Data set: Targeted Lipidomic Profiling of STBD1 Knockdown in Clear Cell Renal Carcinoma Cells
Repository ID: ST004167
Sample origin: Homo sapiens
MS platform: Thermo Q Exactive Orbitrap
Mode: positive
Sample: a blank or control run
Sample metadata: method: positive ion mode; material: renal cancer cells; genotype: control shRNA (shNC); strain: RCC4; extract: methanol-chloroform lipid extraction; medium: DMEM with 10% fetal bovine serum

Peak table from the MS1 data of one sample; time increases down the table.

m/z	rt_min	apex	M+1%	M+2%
926.8233	17.18	8.9e4	-	-
1062.9430	17.18	5.3e4	-	-
325.2738	17.18	2.1e4	-	-
948.9325	17.21	3.3e5	-	-
906.8861	17.21	2.3e5	71	-
617.5872	17.21	1.9e5	44	-
917.8715	17.21	1.5e5	-	-
916.8691	17.21	1.4e5	-	-
311.2581	17.21	3.4e4	-	-
310.3104	17.21	2.7e4	-	-
281.1382	17.21	2.6e4	-	-
340.3485	17.21	2.5e4	-	-
220.1694	17.21	2.5e4	-	-
672.5258	17.21	2.4e4	-	-
555.5910	17.21	2.4e4	-	-
685.2044	17.21	2.2e4	-	-
327.2165	17.21	2.0e4	-	-
551.5037	17.24	3.9e5	45	-
290.2689	17.24	1.1e5	-	-
987.0430	17.24	5.1e4	-	-
283.1751	17.24	4.5e4	-	-
921.8250	17.24	4.3e4	-	-
517.3360	17.24	3.7e4	-	-
226.1801	17.24	3.5e4	-	-
239.1639	17.24	3.3e4	-	-
246.2427	17.24	2.9e4	-	-
341.2685	17.24	2.9e4	-	-
257.1746	17.24	2.6e4	-	-
488.8727	17.24	2.3e4	-	-
269.1747	17.24	1.9e4	-	-
1056.9900	17.27	5.7e4	-	-
943.8886	17.27	5.3e4	-	-
262.1802	17.27	2.2e4	-	-
645.4982	17.27	1.8e4	-	-
213.1484	17.27	1.8e4	-	-
991.8670	17.29	3.3e5	71	-
1018.9729	17.29	2.9e5	66	-
494.0253	17.29	2.7e5	78	-
1012.9264	17.29	2.7e5	93	43
1004.9567	17.29	1.9e5	71	-
